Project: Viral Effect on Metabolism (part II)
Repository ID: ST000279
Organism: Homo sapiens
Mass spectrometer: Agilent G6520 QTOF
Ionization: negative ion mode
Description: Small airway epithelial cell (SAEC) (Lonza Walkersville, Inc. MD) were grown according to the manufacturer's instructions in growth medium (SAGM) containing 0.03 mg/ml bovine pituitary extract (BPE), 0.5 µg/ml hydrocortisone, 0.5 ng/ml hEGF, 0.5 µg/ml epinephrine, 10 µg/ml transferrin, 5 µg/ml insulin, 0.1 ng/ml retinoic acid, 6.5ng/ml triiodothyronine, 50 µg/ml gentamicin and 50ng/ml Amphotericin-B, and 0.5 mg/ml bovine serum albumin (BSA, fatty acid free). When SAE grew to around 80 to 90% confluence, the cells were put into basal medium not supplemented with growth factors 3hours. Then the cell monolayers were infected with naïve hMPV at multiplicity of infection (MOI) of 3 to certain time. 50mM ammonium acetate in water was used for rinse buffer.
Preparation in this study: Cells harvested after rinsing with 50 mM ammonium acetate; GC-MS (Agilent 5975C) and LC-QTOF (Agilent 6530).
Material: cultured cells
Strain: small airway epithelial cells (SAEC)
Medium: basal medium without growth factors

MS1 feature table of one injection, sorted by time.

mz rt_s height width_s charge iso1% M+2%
388.813 572 1.2e3 7 - - -
383.120 573 1.5e3 35 - - -
477.296 573 1.2e3 16 - - -
489.301 574 1.7e3 8 - - -
347.089 575 1.7e3 22 - - -
295.176 575 1.4e3 9 - - -
156.952 576 1.7e3 43 - - -
244.986 576 1.3e3 10 - - -
471.259 576 1.3e3 8 - - -
434.285 577 1.9e3 75 - - -
475.293 577 1.9e3 8 - - -
564.340 577 1.9e3 94 - - -
460.290 577 1.3e3 20 - - -
501.273 577 1.2e3 25 - - -
514.279 577 1.2e3 20 - - -
455.123 577 1.2e3 115 - - -
327.017 578 2.0e3 34 - - -
472.256 578 1.8e3 6 - - -
237.092 578 1.8e3 16 - - -
289.116 578 1.5e3 56 - - -
285.260 578 1.3e3 17 - - -
237.095 579 1.6e3 19 - - -
287.224 579 1.6e3 26 - - -
781.470 579 1.4e3 162 - - -
369.102 579 1.3e3 49 - - -
195.041 580 1.5e3 4 - - -
420.240 580 1.3e3 15 - - -
235.002 581 1.4e3 21 - - -
316.065 581 1.4e3 67 - - -
431.179 582 1.4e3 39 - - -
128.036 583 2.3e3 15 - - -
489.295 583 1.9e3 15 - - -
461.286 584 2.4e3 9 - - -
511.306 584 1.4e3 40 - - -
504.248 584 1.4e3 5 - - -
183.007 584 1.3e3 11 - - -
233.003 585 2.6e3 18 - - -
248.055 585 2.0e3 4 - - -
435.276 585 1.8e3 22 - - -
377.190 585 1.4e3 15 - - -
178.046 585 1.3e3 75 - - -
263.104 586 2.2e3 55 - - -
347.214 587 1.3e3 10 - - -
391.240 588 2.0e3 35 - - -
515.289 588 1.7e3 12 - - -
486.251 588 1.3e3 12 - - -
497.279 589 1.7e3 64 - - -
415.259 589 1.3e3 47 - - -
502.257 591 1.8e3 9 - - -
287.102 591 1.8e3 14 - - -
295.180 591 1.7e3 23 - - -
248.053 593 2.4e3 6 - - -
417.263 593 2.0e3 91 - - -
235.181 593 1.9e3 114 - - -
515.283 593 1.7e3 33 - - -
457.279 593 1.4e3 13 - - -
503.273 593 1.3e3 10 - - -
372.122 593 1.3e3 11 - - -
500.257 593 1.3e3 11 - - -
195.042 594 1.4e3 12 - - -
380.980 594 1.3e3 7 - - -
337.232 595 1.8e3 23 - - -
156.988 595 1.2e3 15 - - -
341.030 596 1.5e3 39 - - -
344.996 596 1.3e3 15 - - -
273.014 596 1.2e3 18 - - -
434.289 597 2.6e3 50 - - -
472.252 597 1.9e3 71 - - -
171.103 597 1.7e3 104 - - -
517.286 597 1.5e3 7 - - -
287.048 597 1.3e3 30 - - -
334.144 598 2.2e3 26 - - -
289.075 599 2.5e3 82 - - -
377.188 599 1.7e3 32 - - -
289.115 599 1.6e3 7 - - -
234.050 600 1.8e3 93 - - -
423.096 600 1.5e3 35 - - -
420.242 600 1.4e3 20 - - -
419.241 600 1.3e3 13 - - -
174.958 601 2.2e3 88 - - -
564.341 601 1.9e3 64 - - -
517.281 601 1.8e3 15 - - -
457.284 601 1.4e3 13 - - -
334.147 602 1.8e3 8 - - -
504.255 603 1.4e3 18 - - -
347.088 603 1.3e3 33 - - -
565.330 603 1.2e3 90 - - -
178.985 604 1.7e3 181 - - -
273.020 604 1.7e3 14 - - -
529.279 604 1.5e3 9 - - -
192.904 604 1.2e3 222 - - -
263.103 605 2.1e3 17 - - -
307.018 605 1.8e3 70 - - -
365.235 605 1.5e3 12 - - -
254.075 605 1.4e3 68 - - -
540.307 605 1.3e3 24 - - -
329.091 605 1.3e3 14 - - -
263.045 606 2.4e3 39 - - -
277.053 606 1.7e3 42 - - -
501.274 606 1.5e3 10 - - -
